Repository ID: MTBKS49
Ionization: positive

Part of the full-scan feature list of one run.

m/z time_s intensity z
111.270 44 4.9e1 -
711.818 44 4.6e1 -
679.819 44 4.5e1 -
683.820 44 4.5e1 -
782.819 44 4.5e1 -
703.803 44 4.2e1 -
860.789 44 4.2e1 -
298.943 44 4.0e1 -
894.781 44 3.9e1 -
536.885 44 3.8e1 -
572.838 44 1.9e2 1
129.033 44 1.7e2 -
243.016 44 1.7e2 -
414.882 44 1.7e2 -
670.840 44 1.6e2 -
686.825 44 1.5e2 -
672.840 44 1.3e2 -
540.879 44 1.2e2 -
530.860 44 1.2e2 -
688.822 44 1.1e2 1
606.859 44 1.1e2 -
600.867 44 1.1e2 1
515.882 44 8.8e1 -
728.825 44 8.8e1 -
344.876 44 8.6e1 -
599.865 44 8.1e1 -
284.924 44 7.9e1 -
730.822 44 7.7e1 -
296.943 44 7.7e1 -
484.879 44 6.7e1 -
486.882 44 6.4e1 -
590.833 44 5.7e1 -
917.778 44 5.5e1 -
329.894 44 5.4e1 -
704.805 44 5.3e1 -
845.790 44 5.3e1 -
840.784 44 4.9e1 -
830.783 44 4.9e1 -
732.822 44 4.7e1 -
828.792 44 4.6e1 -
766.800 44 4.5e1 -
570.842 44 4.1e1 -
416.883 45 1.4e2 1
132.133 45 8.1e1 -
906.764 45 4.3e1 -
700.646 47 1.4e2 -
274.873 48 1.7e2 -
448.751 48 1.6e2 -
291.851 48 1.3e2 -
713.736 50 1.6e2 -
511.830 50 1.6e2 -
612.783 50 1.5e2 -
814.694 50 1.3e2 -
449.818 50 9.0e1 -
626.804 50 8.8e1 -
816.684 50 7.6e1 -
513.827 50 6.3e1 -
414.752 50 1.6e2 -
104.760 50 1.5e2 -
104.844 50 1.4e2 -
141.915 50 1.0e2 -
959.661 50 1.0e2 -
258.110 50 6.0e1 -
1060.600 50 5.8e1 -
270.203 51 1.6e2 -
757.735 51 1.6e2 -
656.784 51 1.5e2 -
102.055 51 1.4e2 -
858.692 51 1.3e2 -
120.067 51 1.2e2 -
759.737 51 9.7e1 -
355.921 51 6.8e1 -
212.846 51 1.9e2 -
219.026 51 1.3e2 -
214.060 51 1.2e2 -
131.054 51 1.0e2 -
642.978 51 6.4e1 -
254.971 52 9.3e1 -
176.113 52 7.5e1 -
376.796 52 5.1e1 -
174.894 53 7.9e1 -
908.275 53 6.0e1 -
302.027 54 1.9e2 -
264.021 54 1.0e2 -
297.084 54 5.5e1 -
513.123 54 4.7e1 -
517.965 55 1.9e2 -
365.105 55 1.8e2 -
497.996 55 1.7e2 -
527.982 55 1.5e2 -
857.075 55 1.2e2 -
304.149 55 1.0e2 -
265.015 55 1.0e2 -
247.047 55 7.2e1 -
399.146 55 6.1e1 -
609.061 55 5.9e1 -
346.048 55 1.7e2 -
608.068 55 1.5e2 -
939.024 55 1.2e2 -
623.072 55 1.2e2 -
1463.994 55 1.2e2 -
1120.163 55 9.2e1 -
1412.034 55 9.1e1 -
499.114 55 8.2e1 -
1098.091 55 7.3e1 -
489.192 55 6.5e1 -
313.958 55 6.4e1 -
1122.167 55 6.2e1 -
968.269 55 5.3e1 -
871.063 56 1.7e2 -
591.081 56 1.7e2 1
234.002 56 1.7e2 -
134.048 56 1.6e2 -
177.059 56 1.1e2 -
683.152 56 1.0e2 -
719.106 56 9.2e1 -
1410.069 56 9.1e1 -
1043.171 56 9.0e1 -
332.135 56 8.6e1 -
380.078 56 8.4e1 -
873.058 56 8.0e1 -
1084.084 56 7.9e1 -
490.026 56 7.9e1 -
1046.128 56 7.8e1 -
923.025 56 7.8e1 -
210.062 56 6.9e1 -
593.087 56 6.9e1 -
966.008 56 6.4e1 -
1060.112 56 6.0e1 -
115.040 56 5.9e1 -
246.060 56 5.5e1 -
179.050 56 1.2e2 -
769.093 56 1.0e2 -
479.018 56 8.8e1 -
380.083 56 8.7e1 -
189.040 56 8.5e1 -
1426.062 56 8.1e1 -
1260.103 56 8.0e1 -
348.065 56 7.3e1 -
400.055 56 7.2e1 -
973.997 56 7.1e1 -
767.121 56 5.9e1 -
731.132 56 5.7e1 -
233.062 56 4.9e1 -
841.066 56 4.7e1 -
1099.078 56 4.2e1 -
1065.079 57 8.2e1 -
1030.132 57 7.4e1 -
1047.114 57 6.4e1 -
460.198 57 1.7e2 -
664.121 57 1.5e2 -
372.113 57 8.8e1 -
479.994 57 7.0e1 -
594.064 57 6.3e1 -
636.077 57 5.1e1 -
1220.137 57 5.1e1 -
936.042 58 1.7e2 -
938.026 58 1.1e2 -
1071.298 58 7.0e1 -
541.124 58 6.7e1 -
1403.048 58 6.5e1 -
1374.094 58 5.0e1 -
344.083 58 1.9e2 -
681.145 58 1.9e2 1
819.112 58 1.4e2 -
132.049 58 1.4e2 -
899.062 58 1.3e2 1
921.024 58 1.1e2 -
601.170 58 9.9e1 -
928.035 58 8.7e1 -
969.272 58 8.5e1 -
820.099 58 8.0e1 -
519.176 58 7.7e1 -
1087.179 58 7.3e1 -
1358.099 58 7.1e1 -
600.127 58 6.1e1 -
582.196 58 5.8e1 -
1404.070 58 5.8e1 -
924.021 58 5.7e1 -
968.257 58 5.6e1 -
748.136 58 5.2e1 -
1405.042 58 4.8e1 -
127.042 58 4.0e1 -
344.085 59 1.7e2 -
182.031 59 1.6e2 -
754.265 59 1.5e2 -
897.076 59 1.4e2 -
325.080 59 1.3e2 -
1101.173 59 1.2e2 1
128.054 59 1.2e2 -
543.107 59 1.2e2 -
917.037 59 8.3e1 -
739.264 59 8.1e1 -
598.155 59 8.1e1 -
340.086 59 7.9e1 -
458.189 59 7.9e1 -
797.135 59 7.6e1 -
462.187 59 7.6e1 -
740.250 59 6.7e1 -
666.091 59 6.2e1 -
1389.051 59 6.0e1 -
1044.157 59 5.9e1 -
640.078 59 5.7e1 -
1372.089 59 5.6e1 -
670.096 59 5.6e1 -
118.033 59 5.5e1 -
788.117 59 5.3e1 -
539.098 59 4.9e1 -
462.008 59 1.8e2 -
966.986 59 1.3e2 1
482.108 59 1.0e2 -
1078.086 59 9.1e1 -
162.077 59 8.5e1 -
851.078 59 8.4e1 -
348.071 59 7.4e1 -
1388.075 59 7.2e1 -
191.103 59 7.2e1 -
1390.072 59 6.3e1 1
626.184 59 6.3e1 -
928.021 59 6.2e1 -
875.103 59 6.0e1 -
689.017 59 5.7e1 -
114.103 59 5.6e1 -
628.156 59 5.6e1 -
492.161 59 5.5e1 -
638.052 59 5.2e1 -
194.084 59 4.6e1 -
735.028 59 4.5e1 -
127.039 59 4.3e1 -
931.029 60 1.9e2 1
929.027 60 7.7e1 -
1080.088 60 7.5e1 -
668.034 60 6.0e1 -
101.042 60 4.3e1 -
1063.086 61 1.1e2 -
822.078 61 9.9e1 -
652.057 61 8.2e1 -
682.995 61 7.9e1 -
499.961 61 7.1e1 -
958.978 61 7.1e1 -
824.078 61 6.0e1 -
184.021 61 5.9e1 -
653.039 61 4.3e1 -
960.979 61 4.2e1 -
129.021 61 9.7e1 -
594.081 61 6.5e1 -
706.035 61 5.9e1 -
704.048 62 9.6e1 -
411.011 62 4.6e1 -
688.008 62 1.1e2 -
593.072 62 8.4e1 -
497.975 62 7.9e1 -
702.030 62 7.8e1 1
723.969 62 5.7e1 -
720.035 62 5.6e1 -
178.033 62 4.0e1 -
591.073 63 1.8e2 -
491.979 63 1.3e2 -
230.991 63 1.3e2 -
674.031 63 6.1e1 -
426.992 63 4.6e1 -
437.974 63 4.5e1 -
230.988 63 1.2e2 -
304.152 63 7.8e1 -
720.020 63 6.1e1 -
495.974 64 1.6e2 -
289.981 64 1.0e2 -
394.981 64 5.4e1 -
150.061 64 5.3e1 -
479.958 64 4.9e1 -
454.998 64 1.5e2 -
718.031 64 9.2e1 -
473.011 64 6.0e1 -
139.002 64 4.9e1 -
298.090 64 4.8e1 -
442.979 64 4.7e1 -
497.981 65 6.0e1 -
589.070 65 6.0e1 -
177.054 65 4.9e1 -
414.021 65 4.5e1 -
424.972 65 3.9e1 -
451.982 65 3.9e1 -
499.005 65 3.6e1 -
456.997 65 8.2e1 -
429.015 65 6.5e1 -
531.067 65 5.2e1 -
533.064 66 1.6e2 1
494.979 66 7.7e1 -
127.038 66 4.3e1 -
422.976 66 3.9e1 -
147.937 66 3.8e1 -
186.983 66 4.7e1 -
415.009 66 3.9e1 -
461.027 66 3.8e1 -
371.008 66 3.8e1 -
411.006 67 5.4e1 -
179.053 67 4.7e1 -
704.046 67 4.6e1 -
384.976 67 9.2e1 -
700.017 67 7.7e1 -
308.981 67 4.7e1 -
310.095 67 3.8e1 -
187.984 67 3.7e1 -
294.962 68 5.5e1 -
335.978 68 6.8e1 -
243.978 68 4.4e1 -
334.962 69 7.4e1 -
379.972 69 4.7e1 -
238.949 69 8.1e1 -
321.963 69 7.5e1 -
366.973 69 6.4e1 -
627.994 69 6.2e1 -
190.948 69 5.3e1 -
185.972 69 4.8e1 -
385.988 69 3.7e1 -
233.968 70 1.4e2 -
328.964 70 7.8e1 -
317.965 70 5.8e1 -
327.974 70 4.9e1 -
389.988 70 3.8e1 -
338.968 70 3.7e1 -
322.970 70 1.8e2 -
233.970 70 1.4e2 -
336.971 70 1.1e2 -
169.975 70 5.6e1 -
448.848 70 5.2e1 -
454.857 70 4.7e1 -
243.973 70 4.4e1 -
394.984 71 6.8e1 -
415.005 71 6.6e1 -
452.852 71 6.5e1 -
393.984 71 6.0e1 -
157.013 71 6.0e1 -
190.951 71 5.1e1 -
236.953 71 1.8e2 -
229.969 71 1.4e2 -
398.000 71 5.3e1 -
250.968 71 4.8e1 -
521.873 71 3.9e1 -
510.871 71 3.9e1 -
236.956 72 1.7e2 -
366.979 72 6.9e1 -
129.021 72 4.7e1 -
113.965 72 4.4e1 -
201.967 73 4.3e1 -
271.971 73 4.8e1 -
157.974 73 3.9e1 -
172.979 73 3.6e1 -
495.966 74 6.9e1 -
308.970 74 5.8e1 -
177.049 74 5.8e1 -
408.996 74 4.6e1 -
203.973 75 3.6e1 -
182.964 75 6.9e1 -
310.976 75 4.0e1 -
154.968 76 5.1e1 -
177.054 76 4.1e1 -
149.935 76 3.9e1 -
141.960 76 1.7e2 1
140.996 76 1.2e2 -
147.941 76 6.9e1 -
262.964 76 4.2e1 -
101.966 77 1.1e2 -
186.980 77 9.8e1 -
114.958 77 8.7e1 -
139.989 77 6.3e1 -
128.952 77 4.3e1 -
243.974 77 7.6e1 -
174.078 77 5.2e1 -
408.986 77 4.8e1 -
706.010 78 1.2e2 -
297.083 78 7.9e1 -
613.984 78 6.5e1 -
447.975 78 4.6e1 -
298.087 78 4.2e1 -
477.960 78 1.6e2 1
686.007 78 1.3e2 -
118.033 78 1.1e2 -
671.992 78 9.5e1 -
688.013 78 6.3e1 -
281.051 78 6.3e1 -
702.014 78 5.6e1 -
115.039 78 4.9e1 -
145.047 78 4.3e1 -
162.074 78 4.1e1 -
124.039 79 8.9e1 -
146.092 79 7.4e1 -
341.003 79 7.1e1 -
189.037 79 5.6e1 -
668.976 79 4.5e1 -
132.048 79 4.2e1 -
124.042 79 6.8e1 -
115.965 81 9.2e1 -
223.062 81 3.8e1 -
182.965 82 6.0e1 -
117.961 82 4.4e1 -
116.957 82 3.7e1 -
142.992 82 5.3e1 -
137.029 82 4.9e1 -
201.964 82 4.3e1 -
